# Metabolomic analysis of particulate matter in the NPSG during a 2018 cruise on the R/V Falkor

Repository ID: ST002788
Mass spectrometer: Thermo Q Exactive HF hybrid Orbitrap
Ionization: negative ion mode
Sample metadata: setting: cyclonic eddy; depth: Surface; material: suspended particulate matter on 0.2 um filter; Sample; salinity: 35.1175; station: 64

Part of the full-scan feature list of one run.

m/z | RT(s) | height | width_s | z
115.075 | 649 | 3.2e5 | 21 | -
92.959 | 649 | 1.4e5 | 10 | -
135.944 | 649 | 1.0e5 | 18 | -
99.019 | 649 | 9.2e4 | 11 | -
226.018 | 649 | 8.7e4 | 11 | -
143.034 | 649 | 8.1e4 | 5 | -
128.034 | 650 | 3.3e5 | 14 | -
317.055 | 651 | 2.8e5 | 16 | -
195.029 | 651 | 8.0e4 | 9 | -
61.002 | 652 | 3.6e5 | 12 | -
102.055 | 652 | 2.5e5 | 17 | -
194.996 | 652 | 2.0e5 | 11 | -
60.979 | 652 | 1.4e5 | 7 | -
191.056 | 653 | 5.0e5 | 99 | -
60.957 | 653 | 2.6e5 | 12 | -
111.055 | 653 | 1.6e5 | 20 | -
213.073 | 653 | 1.1e5 | 14 | -
137.035 | 653 | 9.5e4 | 12 | -
61.017 | 654 | 3.5e5 | 20 | -
60.957 | 654 | 3.2e5 | 34 | -
127.039 | 654 | 2.3e5 | 89 | -
206.075 | 654 | 1.2e5 | 8 | -
60.869 | 655 | 4.5e5 | 7 | -
186.025 | 655 | 1.1e5 | 20 | -
124.051 | 656 | 1.9e5 | 16 | -
65.997 | 656 | 1.9e5 | 15 | -
147.067 | 656 | 1.5e5 | 10 | -
114.019 | 656 | 1.4e5 | 18 | -
121.040 | 656 | 9.4e4 | 19 | -
123.901 | 657 | 4.5e5 | 142 | -
348.870 | 657 | 3.8e5 | 10 | -
66.009 | 657 | 3.1e5 | 6 | -
144.974 | 657 | 2.8e5 | 6 | -
156.942 | 657 | 2.4e5 | 13 | -
168.027 | 657 | 2.2e5 | 14 | -
375.131 | 657 | 2.0e5 | 10 | -
249.970 | 657 | 2.0e5 | 144 | -
213.149 | 657 | 1.9e5 | 44 | -
214.070 | 658 | 5.7e5 | 220 | -
117.018 | 658 | 5.6e5 | 70 | -
255.233 | 658 | 4.6e5 | 120 | -
341.109 | 658 | 1.4e5 | 13 | -
352.146 | 659 | 2.8e5 | 13 | -
189.040 | 659 | 2.8e5 | 89 | -
60.974 | 659 | 1.5e5 | 12 | -
304.921 | 659 | 1.3e5 | 6 | -
375.119 | 659 | 1.2e5 | 7 | -
153.018 | 659 | 1.1e5 | 20 | -
83.049 | 659 | 9.6e4 | 28 | -
111.019 | 660 | 1.3e5 | 9 | -
61.009 | 660 | 1.4e5 | 28 | -
333.156 | 660 | 1.4e5 | 37 | -
157.015 | 660 | 1.1e5 | 7 | -
171.102 | 660 | 1.0e5 | 11 | -
134.981 | 660 | 9.5e4 | 10 | -
335.172 | 660 | 8.5e4 | 14 | -
337.906 | 661 | 4.6e5 | 175 | -
125.899 | 661 | 1.9e5 | 20 | -
133.984 | 661 | 9.6e4 | 7 | -
60.869 | 663 | 6.4e5 | 16 | -
179.056 | 663 | 1.4e5 | 11 | -
203.056 | 663 | 1.1e5 | 19 | -
117.055 | 663 | 7.6e4 | 6 | -
227.325 | 664 | 1.8e5 | 68 | -
237.124 | 664 | 1.1e5 | 31 | -
271.119 | 664 | 8.5e4 | 7 | -
317.161 | 665 | 1.1e5 | 7 | -
131.034 | 666 | 5.3e5 | 30 | -
132.029 | 668 | 4.3e5 | 28 | -
60.974 | 668 | 1.6e5 | 25 | -
134.960 | 668 | 1.1e5 | 18 | -
429.125 | 669 | 7.2e4 | 7 | -
89.023 | 670 | 1.0e5 | 18 | -
87.044 | 671 | 2.8e5 | 97 | -
124.051 | 672 | 1.8e5 | 6 | -
84.008 | 672 | 1.2e5 | 10 | -
133.984 | 672 | 1.1e5 | 6 | -
82.029 | 673 | 4.9e5 | 5 | -
92.024 | 673 | 4.3e5 | 4 | -
68.013 | 673 | 3.8e5 | 5 | -
163.062 | 673 | 2.7e5 | 6 | -
86.024 | 673 | 2.5e5 | 6 | -
111.055 | 673 | 1.6e5 | 6 | -
110.035 | 673 | 1.6e5 | 6 | -
114.019 | 673 | 1.4e5 | 18 | -
88.039 | 673 | 1.2e5 | 17 | -
146.071 | 673 | 7.1e4 | 6 | -
60.967 | 673 | 6.9e5 | 5 | -
99.019 | 673 | 1.3e5 | 6 | -
61.017 | 674 | 5.8e5 | 6 | -
61.027 | 674 | 2.2e5 | 11 | -
133.051 | 675 | 1.5e5 | 7 | -
60.869 | 676 | 6.0e5 | 6 | -
103.039 | 676 | 1.1e5 | 7 | -
196.025 | 677 | 2.3e5 | 58 | -
148.032 | 677 | 1.3e5 | 32 | -
100.039 | 678 | 6.5e4 | 6 | -
61.027 | 680 | 3.1e5 | 33 | -
61.006 | 681 | 1.8e5 | 11 | -
134.981 | 681 | 9.0e4 | 10 | -
180.957 | 683 | 5.2e5 | 115 | -
144.974 | 683 | 4.4e5 | 5 | -
246.930 | 683 | 3.6e5 | 22 | -
177.040 | 683 | 2.8e5 | 91 | -
132.867 | 683 | 1.3e5 | 12 | -
222.915 | 683 | 9.8e4 | 15 | -
201.113 | 683 | 8.0e4 | 19 | -
130.040 | 684 | 4.0e5 | 7 | -
171.138 | 684 | 1.2e5 | 13 | -
92.024 | 685 | 6.8e5 | 4 | -
105.045 | 685 | 5.8e5 | 4 | -
163.062 | 685 | 5.6e5 | 6 | -
82.040 | 685 | 5.5e5 | 4 | -
136.051 | 685 | 5.4e5 | 6 | -
148.051 | 685 | 5.3e5 | 4 | -
134.035 | 685 | 5.2e5 | 4 | -
121.051 | 685 | 3.9e5 | 6 | -
98.024 | 685 | 3.9e5 | 4 | -
120.056 | 685 | 3.9e5 | 6 | -
81.045 | 685 | 3.8e5 | 7 | -
150.066 | 685 | 3.8e5 | 6 | -
122.035 | 685 | 3.5e5 | 6 | -
171.067 | 685 | 3.2e5 | 5 | -
159.066 | 685 | 3.2e5 | 5 | -
157.051 | 685 | 3.0e5 | 7 | -
118.040 | 685 | 2.9e5 | 6 | -
147.067 | 685 | 2.6e5 | 5 | -
189.077 | 685 | 2.6e5 | 4 | -
186.078 | 685 | 2.1e5 | 10 | -
146.071 | 685 | 1.7e5 | 6 | -
173.082 | 685 | 1.6e5 | 20 | -
84.008 | 685 | 1.6e5 | 8 | -
152.034 | 686 | 9.6e4 | 20 | -
128.034 | 687 | 1.0e5 | 21 | -
237.124 | 687 | 1.2e5 | 7 | -
248.922 | 688 | 1.1e5 | 11 | -
198.955 | 688 | 9.5e4 | 9 | -
317.161 | 688 | 8.6e4 | 5 | -
65.013 | 689 | 6.7e5 | 7 | -
145.051 | 689 | 6.3e5 | 4 | -
136.051 | 689 | 4.2e5 | 6 | -
61.009 | 689 | 1.6e5 | 10 | -
273.135 | 689 | 1.5e5 | 35 | -
217.108 | 689 | 1.1e5 | 8 | -
60.982 | 691 | 6.2e5 | 8 | -
60.947 | 691 | 2.5e5 | 104 | -
60.974 | 691 | 1.9e5 | 31 | -
77.053 | 692 | 2.0e5 | 14 | -
157.123 | 693 | 2.4e5 | 62 | -
61.027 | 693 | 2.3e5 | 10 | -
103.039 | 693 | 1.2e5 | 10 | -
73.028 | 694 | 3.6e5 | 143 | -
132.983 | 694 | 3.2e5 | 117 | -
339.904 | 694 | 2.9e5 | 50 | -
304.921 | 694 | 1.7e5 | 82 | -
166.957 | 694 | 1.0e5 | 9 | -
136.076 | 694 | 7.8e4 | 14 | -
118.040 | 695 | 2.6e5 | 11 | -
97.065 | 695 | 1.7e5 | 67 | -
149.994 | 696 | 1.3e5 | 27 | -
227.322 | 697 | 1.9e5 | 36 | -
60.956 | 698 | 2.8e5 | 5 | -
122.035 | 698 | 2.3e5 | 14 | -
93.008 | 698 | 1.3e5 | 7 | -
61.017 | 699 | 4.9e5 | 6 | -
131.035 | 699 | 1.7e5 | 7 | -
233.103 | 699 | 1.2e5 | 12 | -
155.070 | 699 | 1.0e5 | 12 | -
110.035 | 700 | 1.2e5 | 7 | -
134.960 | 700 | 1.2e5 | 28 | -
144.056 | 700 | 9.4e4 | 9 | -
74.024 | 700 | 9.2e4 | 4 | -
238.949 | 700 | 2.3e5 | 78 | -
213.073 | 700 | 1.0e5 | 7 | -
145.013 | 701 | 1.6e5 | 19 | -
333.156 | 701 | 8.3e4 | 7 | -
60.869 | 703 | 4.5e5 | 7 | -
103.039 | 703 | 1.2e5 | 6 | -
144.974 | 703 | 8.0e4 | 12 | -
101.023 | 706 | 1.8e5 | 35 | -
312.902 | 706 | 1.4e5 | 68 | -
421.075 | 706 | 1.2e5 | 7 | -
171.015 | 707 | 1.6e5 | 32 | -
96.911 | 707 | 1.0e5 | 13 | -
128.034 | 707 | 8.5e4 | 4 | -
172.976 | 708 | 1.9e5 | 44 | -
138.066 | 708 | 1.2e5 | 15 | -
60.869 | 709 | 4.8e5 | 7 | -
179.056 | 710 | 1.7e5 | 15 | -
65.997 | 710 | 1.6e5 | 5 | -
171.138 | 710 | 1.1e5 | 7 | -
111.019 | 710 | 9.7e4 | 7 | -
74.024 | 711 | 1.4e5 | 22 | -
333.156 | 712 | 1.2e5 | 15 | -
145.051 | 713 | 6.4e5 | 10 | -
131.035 | 713 | 5.3e5 | 5 | -
105.045 | 713 | 4.6e5 | 13 | -
118.040 | 713 | 4.3e5 | 6 | -
130.040 | 713 | 4.2e5 | 12 | -
148.051 | 713 | 4.1e5 | 21 | -
